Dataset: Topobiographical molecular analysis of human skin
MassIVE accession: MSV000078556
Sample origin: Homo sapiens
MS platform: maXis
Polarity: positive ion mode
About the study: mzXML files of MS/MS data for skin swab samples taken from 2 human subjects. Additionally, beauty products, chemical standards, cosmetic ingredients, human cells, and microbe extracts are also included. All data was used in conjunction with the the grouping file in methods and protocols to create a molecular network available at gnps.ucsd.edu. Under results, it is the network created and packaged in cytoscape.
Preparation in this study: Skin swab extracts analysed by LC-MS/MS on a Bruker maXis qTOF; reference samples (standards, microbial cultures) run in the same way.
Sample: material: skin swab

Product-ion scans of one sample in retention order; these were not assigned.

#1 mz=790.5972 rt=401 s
- ++++ 70-100%: 790.5893
- ++ 10-30%: 773.5677 / 774.5673
- + 0-10%: 99.0451 / 145.1119 / 157.0869 / 163.9556 / 177.0951 / 178.1061 / 271.2617 / 283.2620 / 302.1231 / 309.1880 / 332.0475 / 337.1133 / 353.2224 / 482.3534 / 564.0709 / 670.6269 / 733.7680 / 786.9872 / 787.9301

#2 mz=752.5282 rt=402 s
- ++++ 70-100%: 752.5195
- ++ 10-30%: 140.0861 / 155.0725 / 167.1120 / 173.1069 / 205.0187 / 212.1248 / 311.1993 / 686.0157 / 748.5600 / 749.5608 / 750.5852 / 750.8575
- + 0-10%: 135.1188 / 214.1130 / 268.1764 / 309.2733 / 341.8828 / 377.3072 / 477.2408 / 577.6944 / 722.9991

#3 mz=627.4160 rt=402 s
- ++++ 70-100%: 325.1986
- ++ 10-30%: 326.2007
- + 0-10%: 95.0499 / 109.1022 / 130.9955 / 145.1215 / 170.0625 / 233.0726 / 255.2458 / 270.1498 / 271.1212 / 283.2688 / 311.1642 / 327.2076 / 328.2005 / 343.1117 / 455.3134 / 497.8192 / 530.6591 / 610.3850 / 611.3039 / 624.4443

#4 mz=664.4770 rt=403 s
- ++++ 70-100%: 256.2372 / 325.1935 / 365.1354 / 661.4580 / 662.9260
- +++ 30-70%: 135.1165 / 167.1120 / 176.1149 / 199.1179 / 211.1675 / 223.1491 / 230.1377 / 255.2299 / 265.1646 / 293.2014 / 303.2334 / 315.1786 / 344.1658 / 382.2315 / 478.3186 / 583.4477 / 661.5034

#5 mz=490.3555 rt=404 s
- ++++ 70-100%: 487.3592 / 488.3617
- ++ 10-30%: 267.2294 / 268.2390 / 392.7564 / 481.8292 / 482.3358 / 484.3178 / 484.3506
- + 0-10%: 102.0674 / 102.0814 / 134.0876 / 199.1655 / 205.1957 / 240.1119 / 252.1381 / 255.2283 / 276.1594 / 391.7271 / 401.7417 / 483.8529 / 487.4403

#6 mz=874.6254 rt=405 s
- ++++ 70-100%: 267.2299
- +++ 30-70%: 107.0912 / 111.0789 / 117.0886 / 163.0783 / 199.1676 / 205.1977 / 219.1369 / 223.2042 / 261.1480 / 268.2399 / 283.2605 / 353.2199 / 400.3083 / 442.8967 / 443.3404 / 538.2515 / 544.3201 / 849.3014 / 857.5774 / 859.5778 / 863.0361

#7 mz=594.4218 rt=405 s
- ++++ 70-100%: 255.2332
- ++ 10-30%: 133.0875 / 256.2380 / 586.3994 / 591.3817 / 592.4056
- + 0-10%: 137.0971 / 142.0932 / 188.1032 / 215.1555 / 250.1813 / 334.7517 / 342.2428 / 459.3691 / 483.2660 / 563.8720 / 578.5974 / 585.8994 / 588.7319 / 588.8805 / 589.8854 / 592.3716

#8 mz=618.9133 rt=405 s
- ++++ 70-100%: 255.2298
- +++ 30-70%: 133.0884 / 615.4872 / 616.4230 / 616.4843 / 616.9283
- ++ 10-30%: 102.0733 / 177.1128 / 209.1498 / 283.2624 / 284.2628 / 305.1541 / 316.2204 / 480.7910 / 518.8041 / 598.4692 / 607.9163 / 609.7215 / 610.4068 / 610.7430 / 615.3902 / 618.9069

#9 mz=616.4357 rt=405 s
- ++++ 70-100%: 614.4827
- ++ 10-30%: 255.2313 / 597.4597 / 616.4271
- + 0-10%: 133.0870 / 337.1137 / 525.2817 / 613.4139

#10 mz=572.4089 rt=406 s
- ++++ 70-100%: 255.2321 / 570.4566 / 572.4023
- ++ 10-30%: 563.8870 / 566.3622
- + 0-10%: 133.0870 / 256.2379 / 357.2683 / 553.4279 / 564.3955 / 566.8586

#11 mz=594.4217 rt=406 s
- ++++ 70-100%: 255.2303
- +++ 30-70%: 451.2001 / 585.8981
- ++ 10-30%: 124.0784 / 155.1342 / 161.1241 / 173.1563 / 177.1107 / 199.0156 / 233.0661 / 283.1743 / 310.1861 / 415.2480 / 545.7540 / 573.9532 / 586.4059 / 588.3587 / 589.7305 / 591.0203 / 591.3856 / 592.3115 / 592.4712

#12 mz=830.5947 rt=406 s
- ++++ 70-100%: 830.5851
- +++ 30-70%: 267.2291
- ++ 10-30%: 111.1235 / 813.5491 / 814.5552
- + 0-10%: 121.0979 / 122.1042 / 124.1227 / 133.0845 / 147.1159 / 165.9623 / 199.1232 / 206.2015 / 211.1180 / 249.2292 / 269.2388 / 353.2161 / 494.5677 / 633.3578 / 680.9313 / 815.5399 / 817.5956

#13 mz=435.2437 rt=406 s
- ++++ 70-100%: 239.1475 / 355.2804 / 421.3535
- ++ 10-30%: 133.0852 / 255.2258 / 271.2636 / 356.2833
- + 0-10%: 97.1017 / 151.0965 / 172.1088 / 177.1135 / 179.0049 / 201.0186 / 219.1191 / 235.1133 / 244.9789 / 257.0994 / 309.1889 / 357.2848 / 392.1832 / 395.2445 / 418.2902

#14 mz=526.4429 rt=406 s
- ++++ 70-100%: 509.4046
- +++ 30-70%: 255.2309 / 327.2017 / 510.4103
- ++ 10-30%: 133.0862 / 177.1089 / 221.1354 / 265.1630 / 328.2049
- + 0-10%: 175.1029 / 222.9676 / 239.1446 / 256.2308 / 271.2575 / 309.1699 / 333.6902 / 414.7925 / 438.0729 / 466.1990 / 471.3084 / 511.4047 / 524.2220

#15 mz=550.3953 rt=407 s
- ++++ 70-100%: 255.2319
- +++ 30-70%: 550.3875
- ++ 10-30%: 133.0848 / 256.2357 / 541.8778 / 542.3781 / 544.3547
- + 0-10%: 542.8804 / 543.3687 / 544.8516 / 547.3610

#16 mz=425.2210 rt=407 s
- ++++ 70-100%: 255.2323 / 365.1971
- +++ 30-70%: 95.0923 / 107.0517 / 177.1067 / 188.1248 / 224.2221 / 239.1514 / 323.3162 / 423.3637
- ++ 10-30%: 124.0805 / 133.0994 / 186.0798 / 221.0657 / 234.1326 / 265.1728 / 298.1719 / 323.2518 / 327.2137 / 329.1837 / 344.1577 / 423.1837

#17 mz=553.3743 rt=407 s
- ++++ 70-100%: 255.2311
- +++ 30-70%: 550.3824
- ++ 10-30%: 256.2338 / 541.8772 / 542.3752 / 550.8904 / 551.3951
- + 0-10%: 133.0845 / 177.1138 / 262.1286 / 373.2355 / 378.7792 / 399.2565 / 429.2431 / 542.8744 / 544.3541 / 544.8455

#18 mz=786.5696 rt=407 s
- ++++ 70-100%: 267.2310
- +++ 30-70%: 769.5299
- ++ 10-30%: 93.0637 / 111.0816 / 121.1045 / 125.0591 / 133.0866 / 135.1139 / 153.0611 / 194.0527 / 203.1778 / 206.2043 / 290.1419 / 295.6949 / 401.3188 / 461.3479 / 470.0962 / 591.3530 / 681.4604 / 715.2352 / 770.5390 / 783.0085

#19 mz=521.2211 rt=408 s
- ++++ 70-100%: 255.2310
- +++ 30-70%: 521.2142
- ++ 10-30%: 177.1092 / 256.2328
- + 0-10%: 112.1212 / 131.0726 / 145.1044 / 147.0484 / 215.1495 / 263.2112 / 279.1604 / 293.1841 / 297.1685 / 315.1811 / 337.2771 / 351.2086 / 354.2330 / 403.2888 / 406.2567 / 445.0285 / 498.4927 / 519.3050

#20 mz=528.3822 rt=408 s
- ++++ 70-100%: 255.2311
- +++ 30-70%: 519.8605 / 526.4305
- ++ 10-30%: 256.2345 / 520.3632 / 520.8727 / 522.3394
- + 0-10%: 109.1006 / 133.0850 / 257.2353 / 327.1968 / 377.2130 / 379.2766 / 509.4063 / 522.8408 / 523.3414

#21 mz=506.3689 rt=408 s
- ++++ 70-100%: 255.2316
- ++ 10-30%: 256.2373 / 497.8479 / 498.3496 / 500.3270
- + 0-10%: 498.8518 / 500.8241 / 501.3234

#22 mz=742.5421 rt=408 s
- ++++ 70-100%: 133.0859 / 267.2314 / 547.3315 / 725.5015 / 726.5153 / 729.5296
- +++ 30-70%: 99.0450 / 109.1000 / 239.1761 / 268.2377 / 305.1472 / 307.2659 / 310.1906 / 323.1949 / 400.3082 / 400.3679 / 436.0863 / 476.3070 / 483.3621 / 491.3941 / 579.3531 / 659.4288

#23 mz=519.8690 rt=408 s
- ++++ 70-100%: 255.2308
- ++ 10-30%: 221.0895 / 221.1368 / 256.2317 / 339.7097 / 516.8331 / 517.3237 / 517.8325 / 518.3030
- + 0-10%: 124.0806 / 131.0659 / 133.0885 / 140.0318 / 143.1093 / 145.0626 / 211.2004 / 240.1210 / 265.1665 / 321.1547 / 339.2879 / 357.7632 / 439.3890

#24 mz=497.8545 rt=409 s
- ++++ 70-100%: 255.2332
- ++ 10-30%: 256.2330 / 497.8477
- + 0-10%: 133.0841 / 177.0927 / 177.1113 / 257.2373 / 274.1870 / 282.6928 / 395.2249

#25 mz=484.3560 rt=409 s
- ++++ 70-100%: 255.2318
- +++ 30-70%: 475.8373 / 478.3141 / 484.3490
- ++ 10-30%: 256.2350 / 465.3792 / 476.3374 / 478.8122 / 482.4057
- + 0-10%: 133.0866 / 232.1294 / 466.3801 / 476.8343 / 479.3150

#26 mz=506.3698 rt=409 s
- ++++ 70-100%: 255.2317
- +++ 30-70%: 497.8485 / 506.3627
- ++ 10-30%: 256.2347 / 498.3513 / 498.8521 / 500.3239 / 500.8297
- + 0-10%: 133.0867 / 210.1170 / 257.2381 / 309.1985 / 327.2048 / 377.2142 / 499.3430 / 500.2170 / 501.3330

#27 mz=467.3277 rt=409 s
- ++++ 70-100%: 255.2308
- +++ 30-70%: 256.2344
- ++ 10-30%: 456.3008 / 464.8076
- + 0-10%: 124.0807 / 133.0870 / 177.1122 / 199.1281 / 221.1405 / 232.1311 / 362.2183 / 456.8054 / 457.3061 / 462.3371 / 465.3102 / 465.8175

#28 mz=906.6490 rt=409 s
- ++++ 70-100%: 255.2321 / 906.6364
- ++ 10-30%: 256.2368
- + 0-10%: 889.6047

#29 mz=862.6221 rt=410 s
- ++++ 70-100%: 255.2320 / 862.6101
- ++ 10-30%: 256.2359
- + 0-10%: 845.5873 / 846.5854

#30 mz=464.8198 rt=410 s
- ++++ 70-100%: 255.2327
- ++ 10-30%: 256.2375 / 453.8203 / 454.3182 / 456.2983 / 456.8034
- + 0-10%: 133.0880 / 177.1096 / 211.2073 / 454.8204 / 457.2986 / 462.3350 / 462.8336

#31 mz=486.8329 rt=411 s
- ++++ 70-100%: 255.2314
- +++ 30-70%: 478.3125
- ++ 10-30%: 221.1399 / 256.2369 / 475.8348 / 478.8082 / 483.3998 / 484.3511 / 484.8529
- + 0-10%: 115.9663 / 131.0705 / 211.1038 / 229.2035 / 231.9447 / 284.1761 / 375.2129 / 385.2340 / 403.2574 / 467.2733 / 477.3405 / 479.3111 / 484.4197

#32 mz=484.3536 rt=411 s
- ++++ 70-100%: 255.2328 / 482.4031
- +++ 30-70%: 133.0869 / 283.1736 / 465.3743 / 475.8341 / 476.3387 / 478.3086 / 484.3501
- ++ 10-30%: 252.1728 / 256.2318 / 276.1544 / 337.2774 / 371.7281 / 377.2065 / 384.2474 / 399.3121 / 466.3849 / 478.8194 / 479.3201
- + 0-10%: 171.1037 / 482.2440

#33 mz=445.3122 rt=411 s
- ++++ 70-100%: 255.2307
- +++ 30-70%: 443.3328
- ++ 10-30%: 199.1234 / 256.2372 / 434.2810
- + 0-10%: 133.0868 / 155.0995 / 210.1228 / 211.2081 / 221.1422 / 265.1602 / 276.1560 / 304.6925 / 329.1735 / 340.2063 / 348.7230 / 353.2118 / 377.2234 / 434.7855 / 435.2957 / 442.2549 / 442.8036

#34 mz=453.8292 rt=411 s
- ++++ 70-100%: 255.2326
- +++ 30-70%: 377.3266
- ++ 10-30%: 211.2004 / 256.2341 / 266.1679 / 315.7258 / 435.3654
- + 0-10%: 163.1317 / 185.0211 / 207.1277 / 209.0297 / 253.1271 / 254.1473 / 289.2016 / 298.1722 / 309.1943 / 326.2079 / 351.7048 / 362.2231 / 415.2020 / 436.3490 / 447.8520

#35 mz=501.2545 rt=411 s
- ++++ 70-100%: 221.1489 / 395.1841 / 422.1750
- +++ 30-70%: 111.0818 / 116.0327 / 133.0874 / 137.1322 / 142.0981 / 142.9391 / 175.1290 / 207.1364 / 302.2752 / 305.2443 / 369.3021 / 377.1730 / 392.7628 / 396.1684 / 421.3478 / 422.3760 / 425.3549 / 476.2641 / 483.3189

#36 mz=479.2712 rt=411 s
- ++++ 70-100%: 399.3074
- +++ 30-70%: 400.3105
- ++ 10-30%: 223.2070 / 283.1750 / 465.3827
- + 0-10%: 133.0842 / 149.0214 / 177.1102 / 221.1489 / 229.0291 / 241.2132 / 276.2355 / 329.1773 / 347.2969 / 359.2166 / 362.2261 / 379.3296 / 395.1345 / 395.1635 / 415.1404 / 461.3360 / 466.3824

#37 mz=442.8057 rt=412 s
- ++++ 70-100%: 255.2314
- +++ 30-70%: 434.2864 / 434.7889 / 442.8036
- ++ 10-30%: 211.2041 / 221.1341 / 256.2371 / 431.8128 / 432.8117 / 440.3226 / 440.8369
- + 0-10%: 173.1330 / 188.1033 / 218.0987 / 263.1366 / 276.1529 / 309.1885 / 333.1970 / 337.6830 / 383.1844 / 423.8025 / 432.3109

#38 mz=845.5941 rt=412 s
- ++++ 70-100%: 255.2314
- ++ 10-30%: 256.2349 / 842.5213
- + 0-10%: 123.0796 / 127.0728 / 133.0850 / 134.0877 / 202.1508 / 233.1454 / 247.8443 / 257.2274 / 277.0953 / 283.2517 / 312.3613 / 315.2175 / 387.3114 / 397.2516 / 522.3428 / 539.7844 / 674.3958 / 740.5478 / 811.8663

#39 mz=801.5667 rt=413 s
- ++++ 70-100%: 255.2324
- +++ 30-70%: 256.2341
- ++ 10-30%: 133.0851 / 801.5560
- + 0-10%: 101.0596 / 119.0829 / 177.1098 / 178.1126 / 221.1387 / 255.3210 / 265.1635 / 266.1812 / 281.1211 / 283.1749 / 293.3006 / 303.2094 / 397.2433 / 439.1397 / 442.2716 / 477.3714 / 532.1442 / 683.0771

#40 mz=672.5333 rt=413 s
- ++++ 70-100%: 672.5304
- +++ 30-70%: 173.1530 / 231.1968
- ++ 10-30%: 115.1121 / 135.0819 / 163.0760 / 197.0697 / 244.1214 / 289.2357 / 309.2792 / 655.3824 / 655.5002 / 656.5017
- + 0-10%: 117.0953 / 159.1394 / 171.1247 / 186.9110 / 249.2078 / 251.0630 / 281.2465 / 297.1641 / 299.1793

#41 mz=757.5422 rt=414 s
- ++++ 70-100%: 255.2318
- +++ 30-70%: 256.2330
- ++ 10-30%: 133.0845 / 387.3067
- + 0-10%: 157.1230 / 159.1318 / 177.1146 / 178.1179 / 179.0371 / 221.1389 / 239.1518 / 247.2249 / 352.0108 / 353.2227 / 432.3541 / 435.7464 / 498.3250 / 609.1871 / 739.8932 / 752.4929

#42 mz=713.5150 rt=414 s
- ++++ 70-100%: 255.2325
- ++ 10-30%: 133.0864 / 177.1092 / 256.2346 / 265.1658 / 713.5088
- + 0-10%: 101.0576 / 131.0683 / 163.0378 / 221.1332 / 222.1434 / 256.2716 / 289.2018 / 303.1850 / 336.1029 / 337.1279 / 375.1977 / 387.3091 / 479.7894 / 511.1528 / 619.4316 / 685.8959

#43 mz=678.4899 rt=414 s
- ++++ 70-100%: 678.4827
- +++ 30-70%: 365.1386
- ++ 10-30%: 162.0670 / 214.1857 / 227.1315 / 234.1483 / 259.1633 / 297.1914 / 337.1029 / 353.2054 / 365.2253 / 367.1313 / 389.2639 / 433.3096 / 495.2673 / 598.3956 / 645.9293 / 672.4147 / 674.5189 / 675.3964 / 675.8926 / 676.4553

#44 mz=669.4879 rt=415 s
- ++++ 70-100%: 255.2318
- ++ 10-30%: 133.0871 / 173.1540 / 177.1093 / 256.2350
- + 0-10%: 90.0658 / 102.0714 / 115.1136 / 134.0877 / 146.0931 / 173.1225 / 193.1402 / 223.1461 / 225.9077 / 250.2287 / 253.2190 / 287.1451 / 387.3029 / 389.2168 / 408.9668 / 439.2394 / 655.4959

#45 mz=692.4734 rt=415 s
- ++++ 70-100%: 255.2327 / 256.2398 / 688.5278 / 689.5084
- +++ 30-70%: 193.0158 / 265.1149 / 269.2286 / 305.1509 / 309.2768 / 310.2776 / 401.3195 / 405.2602 / 406.1973 / 463.2447 / 464.2496 / 467.7807 / 508.2890 / 520.3317 / 522.4381 / 546.8096 / 590.7554 / 657.3175

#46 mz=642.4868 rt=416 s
- ++++ 70-100%: 255.2315
- +++ 30-70%: 642.4783
- ++ 10-30%: 256.2365 / 625.4492 / 626.4487
- + 0-10%: 133.0855 / 177.1118 / 269.2453 / 281.2500

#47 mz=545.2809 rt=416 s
- ++++ 70-100%: 281.2475 / 282.2514
- ++ 10-30%: 105.0026 / 142.9390 / 177.1125 / 188.0990 / 245.1256 / 283.2549 / 296.1845 / 306.0371 / 317.1758 / 325.2715 / 335.1847 / 377.2604 / 403.2176 / 421.3450 / 441.3193 / 466.4060 / 467.3293 / 467.4170 / 535.3383 / 543.3145

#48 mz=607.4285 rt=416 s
- ++++ 70-100%: 607.4216
- +++ 30-70%: 281.2486
- ++ 10-30%: 332.1425 / 598.9075 / 601.3905
- + 0-10%: 111.0849 / 121.1011 / 133.0853 / 151.1488 / 177.1132 / 219.2126 / 221.1400 / 237.2196 / 282.2546 / 333.1501 / 541.9482 / 599.4081 / 599.8913 / 601.8632 / 603.8885 / 604.4045 / 605.4036

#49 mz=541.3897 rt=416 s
- ++++ 70-100%: 281.2472
- +++ 30-70%: 532.8698
- ++ 10-30%: 142.9478 / 282.2494 / 283.2549 / 296.1982 / 307.2592 / 317.1771 / 335.1901 / 369.7873 / 425.3167 / 459.3159 / 516.5038 / 533.3679 / 533.8760 / 535.3364 / 535.8426 / 539.2549 / 539.3250 / 539.3589
- + 0-10%: 95.0867 / 97.1058

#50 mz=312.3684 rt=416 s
- ++++ 70-100%: 149.0587
- +++ 30-70%: 142.0507 / 163.1495 / 252.1887 / 284.2060 / 309.1894 / 310.2005
- ++ 10-30%: 267.1633

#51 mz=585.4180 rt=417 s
- ++++ 70-100%: 585.4108
- +++ 30-70%: 281.2483
- ++ 10-30%: 577.3962
- + 0-10%: 111.0797 / 133.0870 / 213.1890 / 219.2094 / 255.2296 / 269.2497 / 270.2523 / 282.2468 / 317.1765 / 325.2787 / 335.2007 / 576.8983 / 577.8961 / 578.4000 / 579.4542 / 579.8750 / 580.3719 / 582.3871 / 583.2726

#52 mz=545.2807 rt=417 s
- ++++ 70-100%: 281.2461
- +++ 30-70%: 282.2501 / 317.1757 / 335.1906
- ++ 10-30%: 113.1088 / 141.1162 / 142.9376 / 144.0719 / 199.1251 / 207.0420 / 208.0301 / 237.2199 / 245.1287 / 282.2019 / 284.2094 / 316.1429 / 318.1800 / 441.3244 / 465.3287 / 465.3787 / 535.8607 / 543.3353

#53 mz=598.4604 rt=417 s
- ++++ 70-100%: 255.2321
- +++ 30-70%: 256.2354
- ++ 10-30%: 133.0869 / 174.9894 / 269.2476 / 281.2470 / 317.1795 / 323.1955 / 581.4254
- + 0-10%: 142.9549 / 213.1888 / 221.1303 / 268.9485 / 343.7933 / 354.2210 / 413.3327 / 469.2500 / 582.4249 / 587.3620 / 592.0221 / 592.9156 / 596.3867

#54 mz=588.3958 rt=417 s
- ++++ 70-100%: 281.2484 / 585.4070 / 585.9090 / 586.4176 / 588.3880
- +++ 30-70%: 282.2503
- ++ 10-30%: 121.1024 / 282.1285 / 283.2559 / 337.1053 / 469.3571 / 476.9026 / 509.3423 / 510.4329 / 551.3575 / 569.3705 / 576.8999 / 577.3992 / 578.4041 / 579.3763 / 580.8788
- + 0-10%: 170.0055

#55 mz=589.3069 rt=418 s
- ++++ 70-100%: 589.3005
- ++ 10-30%: 281.2467 / 546.3566
- + 0-10%: 142.9389 / 195.0625 / 269.2455 / 282.1286 / 282.2472 / 287.1423 / 371.2924 / 371.7940 / 469.3496 / 470.3476 / 471.3639 / 485.3468 / 510.4370 / 511.4358 / 528.3420 / 551.3649 / 552.3723 / 569.3705 / 579.3659

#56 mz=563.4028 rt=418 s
- ++++ 70-100%: 487.3593
- +++ 30-70%: 281.2472 / 482.4050
- ++ 10-30%: 133.0841 / 269.2455 / 282.2479 / 483.4156 / 554.8790 / 555.3847
- + 0-10%: 95.0828 / 135.1185 / 213.1827 / 219.2132 / 349.1826 / 465.3805 / 555.8847 / 557.3599 / 557.8660 / 560.3721 / 561.2385 / 561.3416 / 561.3924

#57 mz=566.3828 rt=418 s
- ++++ 70-100%: 487.3600
- +++ 30-70%: 488.3641
- ++ 10-30%: 281.2469 / 563.3943 / 563.8978 / 564.3985 / 566.3755
- + 0-10%: 95.0883 / 219.2095 / 282.2516 / 489.3665 / 554.8785 / 555.3850 / 557.3599

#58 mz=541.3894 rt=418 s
- ++++ 70-100%: 541.3831
- +++ 30-70%: 281.2478 / 532.8703
- ++ 10-30%: 282.2515 / 533.3711 / 533.8698 / 535.3475 / 535.8445
- + 0-10%: 121.1021 / 133.0850 / 135.1170 / 177.1109 / 219.2097 / 269.2475 / 273.1793 / 295.6885 / 305.1605 / 349.1787 / 413.3286 / 465.3783 / 534.8715 / 536.3543

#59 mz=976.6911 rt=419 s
- ++++ 70-100%: 976.6769
- +++ 30-70%: 281.2473
- + 0-10%: 97.0979 / 127.0392 / 131.0706 / 133.0973 / 135.1174 / 151.1512 / 161.1142 / 202.0801 / 282.2505 / 309.1998 / 598.3273 / 652.5144 / 727.3676 / 828.8693 / 859.9788 / 913.9427 / 926.1544 / 933.7451 / 959.6642 / 969.5983

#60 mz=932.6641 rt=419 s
- ++++ 70-100%: 281.2463
- ++ 10-30%: 282.2499 / 283.2482 / 325.2689 / 915.6274 / 917.6248
- + 0-10%: 99.0443 / 110.1033 / 133.0846 / 135.1187 / 155.0675 / 185.1591 / 239.0749 / 425.3384 / 427.2101 / 545.4109 / 546.8420 / 573.2349 / 683.3987 / 709.4843 / 735.4328 / 904.0585

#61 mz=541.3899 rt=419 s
- ++++ 70-100%: 541.3826
- +++ 30-70%: 281.2472
- ++ 10-30%: 532.8705 / 533.3709 / 535.3468
- + 0-10%: 109.1014 / 121.1022 / 133.0841 / 135.1176 / 177.1138 / 219.2098 / 237.2204 / 269.2465 / 270.2525 / 282.2510 / 414.7665 / 465.3749 / 533.8690 / 535.8431 / 537.8614 / 538.3576 / 538.8668

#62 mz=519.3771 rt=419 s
- ++++ 70-100%: 281.2469 / 519.3698
- +++ 30-70%: 510.8547
- ++ 10-30%: 269.2466 / 282.2510 / 511.3583 / 513.3329 / 513.8355
- + 0-10%: 121.1006 / 133.0859 / 135.1155 / 177.1102 / 196.0855 / 219.2102 / 254.1428 / 276.1527 / 395.7291 / 511.8598 / 512.3591 / 514.3403 / 516.3464 / 517.3488

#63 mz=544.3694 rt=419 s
- ++++ 70-100%: 281.2468 / 541.3825 / 541.8834 / 544.3617
- +++ 30-70%: 532.8668 / 535.8494 / 542.3894
- ++ 10-30%: 133.0862 / 177.1113 / 282.2507 / 533.3729 / 533.8695 / 534.3677 / 535.3467
- + 0-10%: 95.0848 / 109.1000 / 111.0823 / 123.1154 / 218.0964 / 252.1665 / 254.1368 / 393.2127
